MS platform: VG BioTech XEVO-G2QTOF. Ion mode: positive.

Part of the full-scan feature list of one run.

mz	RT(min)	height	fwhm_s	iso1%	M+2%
183.047	1.06	1.4e2	4	-	-
189.039	1.06	5.0e2	12	-	-
110.009	1.06	1.9e2	5	-	-
352.146	1.06	1.9e2	1	-	-
261.039	1.07	5.3e2	4	-	-
172.061	1.07	4.1e2	5	-	-
396.039	1.07	2.0e2	10	-	-
236.147	1.07	1.8e2	4	-	-
157.050	1.07	1.3e2	1	-	-
277.038	1.07	3.0e2	3	-	-
172.976	1.07	2.9e2	2	-	-
157.014	1.08	4.0e2	10	-	-
139.038	1.08	1.4e2	5	-	-
366.023	1.09	1.8e2	7	-	-
152.056	1.09	1.4e2	2	-	-
352.051	1.09	1.4e2	3	-	-
150.076	1.09	7.1e2	3	-	-
202.072	1.09	1.9e2	5	-	-
131.035	1.09	1.6e2	2	-	-
307.075	1.09	1.5e2	3	-	-
307.093	1.09	1.4e2	2	-	-
295.102	1.09	1.3e2	3	-	-
361.053	1.10	3.9e2	4	-	-
337.096	1.10	2.2e2	5	-	-
172.974	1.10	1.9e2	7	-	-
396.032	1.10	1.4e2	4	-	-
188.053	1.10	1.2e2	2	-	-
351.065	1.11	6.6e2	2	14	-
157.011	1.11	3.2e2	3	-	-
146.044	1.11	1.7e2	4	-	-
134.046	1.11	1.5e2	2	-	-
130.120	1.11	1.4e2	3	-	-
335.072	1.11	4.1e2	5	-	-
138.056	1.11	2.6e2	2	-	-
84.042	1.11	2.4e2	3	-	-
175.022	1.11	2.2e2	5	-	-
84.044	1.12	4.9e2	2	-	-
169.034	1.12	3.3e2	7	-	-
277.027	1.12	1.7e2	4	-	-
129.018	1.12	2.9e2	7	-	-
220.119	1.12	2.0e2	2	-	-
172.098	1.12	1.6e2	3	-	-
337.079	1.13	2.2e2	2	-	-
241.151	1.13	1.8e2	4	-	-
302.068	1.13	2.7e2	6	-	-
133.052	1.13	1.9e2	3	-	-
113.963	1.13	1.7e2	8	-	-
147.071	1.13	1.6e2	6	-	-
97.027	1.13	1.5e2	7	-	-
101.022	1.13	1.3e2	16	-	-
128.950	1.14	3.7e2	7	-	-
193.927	1.14	2.4e2	1	-	-
161.043	1.14	2.0e2	4	-	-
228.122	1.14	1.4e2	3	-	-
226.072	1.14	1.4e2	2	-	-
146.047	1.14	1.4e2	2	-	-
259.128	1.14	1.4e2	1	-	-
160.104	1.14	1.3e2	2	-	-
174.037	1.14	2.3e2	4	-	-
333.062	1.14	2.2e2	3	-	-
256.077	1.14	1.8e2	1	-	-
210.930	1.14	1.8e2	3	-	-
100.036	1.14	1.7e2	3	-	-
131.030	1.14	1.3e2	4	-	-
186.956	1.14	1.2e2	2	-	-
241.158	1.15	1.5e2	3	-	-
151.037	1.15	1.5e2	3	-	-
111.044	1.15	1.4e2	3	-	-
186.077	1.15	1.6e2	4	-	-
129.013	1.16	1.7e2	2	-	-
302.061	1.16	2.8e2	4	-	-
171.029	1.16	2.3e2	2	-	-
152.059	1.16	2.2e2	3	-	-
204.085	1.16	2.1e2	13	-	-
264.098	1.16	1.7e2	1	-	-
129.021	1.16	1.6e2	1	-	-
244.080	1.17	6.1e2	5	14	-
116.072	1.17	2.2e2	3	-	-
193.931	1.17	1.5e2	1	-	-
349.053	1.17	1.5e2	4	-	-
169.031	1.17	1.4e2	5	-	-
344.087	1.17	4.1e2	2	-	-
143.037	1.17	1.8e2	3	-	-
186.039	1.17	1.4e2	1	-	-
261.036	1.17	2.8e2	3	-	-
202.951	1.17	2.7e2	1	-	-
85.026	1.17	2.1e2	3	-	-
72.082	1.17	1.9e2	6	-	-
156.965	1.17	1.3e2	3	-	-
382.081	1.18	2.2e2	3	-	-
136.061	1.18	1.8e2	2	-	-
308.135	1.18	1.7e2	6	-	-
210.938	1.18	1.5e2	3	-	-
261.028	1.18	1.5e2	3	-	-
150.074	1.18	1.4e2	3	-	-
72.079	1.18	2.7e2	4	-	-
382.052	1.18	1.6e2	4	-	-
158.961	1.21	5.9e2	3	13	-
145.049	1.21	3.4e2	5	-	-
344.092	1.21	3.0e2	3	-	-
215.135	1.21	2.2e2	3	-	-
189.033	1.21	2.1e2	3	-	-
396.037	1.21	1.4e2	3	-	-
175.026	1.21	1.4e2	4	-	-
116.067	1.21	1.3e2	8	-	-
152.056	1.22	7.4e2	4	-	-
124.038	1.22	6.6e2	3	-	-
256.080	1.22	5.0e2	4	-	-
337.085	1.22	3.1e2	3	-	-
174.074	1.22	2.8e2	5	-	-
189.094	1.22	1.7e2	4	-	-
223.062	1.22	1.6e2	4	-	-
158.963	1.22	7.3e2	4	-	-
162.077	1.22	3.3e2	6	-	-
263.052	1.22	3.1e2	4	-	-
113.964	1.22	2.2e2	5	-	-
277.026	1.22	1.7e2	4	-	-
241.155	1.22	1.6e2	3	-	-
365.092	1.22	1.4e2	2	-	-
261.039	1.23	1.8e2	9	-	-
96.960	1.23	1.3e2	6	-	-
193.928	1.24	1.8e2	3	-	-
206.100	1.24	1.7e2	6	-	-
146.091	1.24	3.0e2	3	-	-
135.945	1.24	2.1e2	3	-	-
277.036	1.24	1.5e2	5	-	-
204.089	1.25	1.6e2	3	-	-
275.993	1.25	1.3e2	2	-	-
133.050	1.25	1.3e2	1	-	-
146.082	1.25	4.4e2	4	-	-
189.038	1.25	3.9e2	6	-	-
333.070	1.25	1.4e2	4	-	-
202.949	1.26	2.5e2	4	-	-
238.093	1.26	2.0e2	2	-	-
135.948	1.26	1.8e2	7	-	-
161.056	1.26	1.5e2	4	-	-
163.942	1.26	1.5e2	1	-	-
130.084	1.26	2.3e2	2	-	-
129.017	1.26	1.9e2	4	-	-
186.956	1.26	1.7e2	4	-	-
152.069	1.27	3.2e2	3	-	-
272.110	1.27	1.6e2	2	-	-
167.087	1.27	1.4e2	2	-	-
352.049	1.28	3.0e2	2	-	-
353.171	1.28	1.6e2	3	-	-
137.082	1.28	1.4e2	2	-	-
450.020	1.28	1.3e2	3	-	-
337.087	1.28	9.0e2	3	-	-
263.019	1.28	2.2e2	3	-	-
295.105	1.28	2.0e2	3	-	-
110.007	1.28	1.6e2	4	-	-
142.087	1.29	3.2e2	6	-	-
101.059	1.29	2.6e2	3	-	-
153.077	1.29	1.4e2	3	-	-
204.121	1.30	3.1e2	6	-	-
645.162	1.30	2.7e2	5	-	-
160.096	1.30	2.1e2	3	-	-
133.051	1.30	1.4e2	7	-	-
172.060	1.31	2.5e2	4	-	-
308.086	1.31	2.4e2	5	-	-
141.963	1.31	2.0e2	2	-	-
380.153	1.31	1.5e2	6	-	-
133.031	1.31	2.5e2	5	-	-
133.047	1.31	2.5e2	8	-	-
243.089	1.31	1.2e2	7	-	-
343.113	1.33	6.8e2	5	-	-
300.045	1.33	5.1e2	8	-	-
241.072	1.33	3.1e2	6	-	-
576.090	1.33	2.3e2	5	-	-
177.034	1.33	1.7e2	5	-	-
97.027	1.33	1.6e2	8	-	-
99.043	1.33	1.4e2	8	-	-
424.142	1.33	1.3e2	5	-	-
314.996	1.33	1.2e2	4	-	-
226.071	1.36	6.1e2	6	-	-
150.058	1.36	5.6e2	7	-	-
169.037	1.36	4.5e2	6	-	-
182.081	1.36	3.8e2	5	-	-
117.054	1.36	2.0e2	5	-	-
229.149	1.36	1.5e2	4	-	-
100.039	1.37	6.9e2	6	-	-
300.049	1.37	6.2e2	5	-	-
345.128	1.37	4.8e2	5	-	-
220.118	1.37	2.4e2	9	-	-
578.107	1.37	2.2e2	3	-	-
495.062	1.37	2.2e2	3	-	-
277.035	1.37	1.6e2	5	-	-
115.035	1.37	1.3e2	6	-	-
344.096	1.38	2.8e2	5	-	-
169.035	1.39	4.7e2	7	-	-
85.027	1.39	1.9e2	6	-	-
160.103	1.39	1.7e2	7	-	-
183.069	1.39	1.7e2	5	-	-
139.003	1.39	1.3e2	2	-	-
147.932	1.39	1.2e2	3	-	-
143.020	1.39	1.4e2	7	-	-
353.056	1.39	1.3e2	9	-	-
176.128	1.40	1.6e2	7	-	-
163.057	1.40	1.5e2	6	-	-
137.082	1.40	1.4e2	9	-	-
352.160	1.42	1.7e2	4	-	-
172.094	1.42	1.5e2	4	-	-
162.076	1.43	5.3e2	6	-	-
465.215	1.43	4.5e2	2	-	-
347.136	1.43	3.1e2	7	-	-
265.105	1.43	2.5e2	7	-	-
241.158	1.43	1.8e2	7	-	-
202.947	1.43	1.4e2	3	-	-
233.983	1.43	4.8e2	7	-	-
102.055	1.43	4.2e2	8	-	-
154.086	1.43	3.8e2	7	-	-
317.020	1.43	2.8e2	8	-	-
174.111	1.43	2.1e2	3	-	-
135.944	1.43	2.1e2	8	-	-
303.146	1.43	1.8e2	8	-	-
378.133	1.43	1.5e2	6	-	-
137.059	1.44	7.4e2	6	-	-
130.121	1.44	3.6e2	8	-	-
211.063	1.44	3.0e2	8	-	-
101.059	1.44	2.7e2	5	-	-
157.012	1.44	2.4e2	14	-	-
127.040	1.44	2.3e2	6	-	-
198.145	1.44	1.8e2	7	-	-
318.021	1.44	1.4e2	6	-	-
176.124	1.44	1.3e2	4	-	-
116.070	1.45	3.1e2	7	-	-
300.144	1.45	2.2e2	7	-	-
174.052	1.45	1.9e2	8	-	-
215.136	1.45	1.7e2	6	-	-
304.059	1.45	1.6e2	4	-	-
337.089	1.46	5.7e2	5	-	-
382.169	1.46	5.3e2	6	-	-
347.149	1.46	4.5e2	7	-	-
321.104	1.46	2.7e2	4	-	-
102.052	1.46	2.1e2	7	-	-
189.094	1.46	1.9e2	14	-	-
249.045	1.46	1.8e2	7	-	-
269.153	1.46	1.6e2	7	-	-
163.127	1.46	1.4e2	8	-	-
143.959	1.46	1.3e2	4	-	-
258.002	1.46	1.2e2	8	-	-
352.046	1.50	2.4e2	8	-	-
137.046	1.50	2.3e2	7	-	-
291.953	1.50	2.0e2	10	-	-
110.009	1.50	1.9e2	4	-	-
111.007	1.50	1.7e2	8	-	-
166.075	1.50	1.4e2	8	-	-
193.926	1.50	1.8e2	3	-	-
381.083	1.50	1.8e2	5	-	-
151.554	1.50	1.2e2	6	-	-
142.087	1.51	4.0e2	4	-	-
206.101	1.51	2.8e2	7	-	-
332.556	1.51	1.5e2	7	-	-
184.058	1.51	1.3e2	8	-	-
129.016	1.52	4.6e2	6	-	-
186.954	1.52	2.4e2	1	-	-
98.984	1.52	1.9e2	8	-	-
158.154	1.52	1.5e2	5	-	-
277.067	1.52	2.9e2	6	-	-
282.117	1.53	4.4e2	5	-	-
176.127	1.53	2.4e2	3	-	-
337.093	1.53	2.3e2	1	-	-
189.090	1.53	2.0e2	3	-	-
143.956	1.53	1.4e2	3	-	-
139.001	1.53	2.9e2	6	-	-
206.013	1.53	2.5e2	6	-	-
110.007	1.53	2.0e2	14	-	-
292.023	1.53	1.8e2	4	-	-
664.108	1.53	1.6e2	5	-	-
158.151	1.53	1.4e2	3	-	-
352.030	1.53	1.3e2	5	-	-
144.136	1.54	2.0e2	3	-	-
242.155	1.55	1.6e2	8	-	-
228.122	1.55	1.2e2	4	-	-
322.148	1.55	1.9e2	4	-	-
123.056	1.55	1.8e2	4	-	-
230.140	1.55	1.4e2	3	-	-
130.123	1.56	2.1e2	4	-	-
230.136	1.56	2.1e2	2	-	-
211.059	1.56	1.6e2	4	-	-
302.065	1.57	5.6e2	5	18	-
129.020	1.57	2.5e2	2	-	-
170.081	1.57	2.2e2	11	-	-
332.128	1.57	2.5e2	3	-	-
161.108	1.57	1.3e2	3	-	-
202.950	1.58	1.7e2	12	-	-
120.064	1.59	1.9e2	5	-	-
664.121	1.59	1.4e2	8	-	-
113.963	1.60	2.0e2	6	-	-
142.084	1.61	5.2e2	6	-	-
211.067	1.61	1.7e2	5	-	-
288.139	1.61	1.6e2	6	-	-
223.059	1.61	1.5e2	6	-	-
146.080	1.61	6.1e2	12	-	-
360.140	1.61	1.6e2	4	-	-
129.011	1.61	1.3e2	5	-	-
346.128	1.64	2.7e2	9	-	-
293.028	1.64	2.0e2	3	-	-
148.061	1.64	1.5e2	5	-	-
332.564	1.64	1.5e2	4	-	-
332.138	1.65	2.2e2	5	-	-
381.075	1.65	2.2e2	7	-	-
256.126	1.65	2.0e2	4	-	-
130.966	1.65	5.3e2	14	-	-
130.048	1.65	3.7e2	7	-	-
232.151	1.66	3.3e2	8	-	-
98.985	1.66	2.9e2	9	-	-
172.059	1.66	1.7e2	5	-	-
135.944	1.66	1.6e2	11	-	-
163.940	1.66	1.6e2	6	-	-
158.117	1.66	1.3e2	5	-	-
344.090	1.67	4.7e2	8	-	-
127.037	1.68	2.8e2	6	-	-
333.058	1.68	2.6e2	4	-	-
292.030	1.68	1.7e2	4	-	-
174.074	1.68	1.4e2	6	-	-
96.959	1.68	1.4e2	2	-	-
277.072	1.69	3.1e2	7	13	-
153.040	1.70	8.6e2	8	-	-
319.210	1.70	4.4e2	3	-	-
348.012	1.70	2.3e2	2	-	-
115.038	1.70	1.8e2	2	-	-
111.082	1.70	1.5e2	4	-	-
332.125	1.71	5.1e2	2	-	-
136.072	1.71	1.4e2	5	-	-
116.069	1.72	3.5e2	5	-	-
232.156	1.72	2.3e2	2	-	-
204.081	1.72	1.8e2	3	-	-
190.073	1.72	1.5e2	5	-	-
144.133	1.72	1.3e2	3	-	-
307.090	1.72	1.3e2	13	-	-
130.051	1.73	2.9e2	6	-	-
292.021	1.73	5.8e2	5	-	-
97.028	1.73	2.0e2	3	-	-
333.049	1.73	1.6e2	6	-	-
133.051	1.73	1.5e2	6	-	-
242.065	1.73	1.2e2	3	-	-
148.062	1.73	1.2e2	5	-	-
188.092	1.74	6.7e2	6	-	-
239.110	1.74	4.1e2	5	-	-
321.210	1.74	2.8e2	4	-	-
202.141	1.74	2.6e2	9	-	-
223.062	1.74	1.7e2	5	-	-
277.070	1.75	8.6e2	2	-	-
263.072	1.75	5.4e2	4	-	-
127.039	1.75	5.4e2	5	-	-
85.028	1.75	3.6e2	7	-	-
321.095	1.75	2.8e2	5	-	-
244.079	1.75	1.7e2	7	-	-
147.048	1.75	1.5e2	4	-	-
136.076	1.76	5.4e2	6	-	-
163.061	1.76	3.4e2	5	-	-
101.023	1.76	1.6e2	8	-	-
96.963	1.76	1.2e2	8	-	-
376.192	1.80	5.8e2	8	-	-
203.078	1.80	3.5e2	6	-	-
93.072	1.80	2.7e2	7	-	-
123.043	1.80	2.1e2	5	-	-
156.065	1.80	1.8e2	23	-	-
102.012	1.80	1.5e2	12	-	-
312.122	1.80	1.4e2	6	-	-
228.121	1.80	1.3e2	5	-	-
146.165	1.82	8.0e2	6	-	-
93.068	1.82	7.9e2	3	-	-
142.049	1.82	5.8e2	3	-	-
328.126	1.82	5.6e2	4	-	-
130.086	1.82	4.1e2	10	-	-
167.081	1.82	2.6e2	9	-	-
158.120	1.82	1.4e2	9	-	-
206.013	1.82	1.2e2	10	-	-
416.192	1.83	8.4e2	7	-	-
498.198	1.83	7.5e2	7	-	-
633.264	1.83	3.4e2	4	-	-
273.177	1.83	3.4e2	12	-	-
242.153	1.83	3.2e2	7	-	-
415.208	1.85	7.4e2	10	-	-
226.069	1.85	2.5e2	8	-	-
322.105	1.85	2.3e2	10	-	-
167.069	1.85	1.7e2	11	-	-
278.122	1.87	5.6e2	11	-	-
141.960	1.87	3.3e2	16	-	-
492.205	1.87	2.0e2	5	-	-
182.056	1.87	1.9e2	7	-	-
188.127	1.89	7.2e2	5	-	-
98.061	1.89	2.7e2	8	-	-
146.054	1.89	2.4e2	6	-	-
202.950	1.89	1.6e2	20	-	-
186.075	1.92	5.1e2	7	-	-
143.037	1.92	3.7e2	7	-	-
130.008	1.92	3.3e2	10	-	-
151.034	1.92	2.5e2	7	-	-
212.090	1.92	2.0e2	10	-	-
212.059	1.93	1.6e2	7	-	-
168.064	1.93	1.3e2	9	-	-
218.136	1.94	3.1e2	9	-	-
182.986	1.94	2.4e2	3	-	-
176.127	1.94	2.4e2	3	-	-
533.135	1.94	2.3e2	3	-	-
179.082	1.94	2.1e2	10	-	-
148.059	1.94	1.4e2	4	-	-
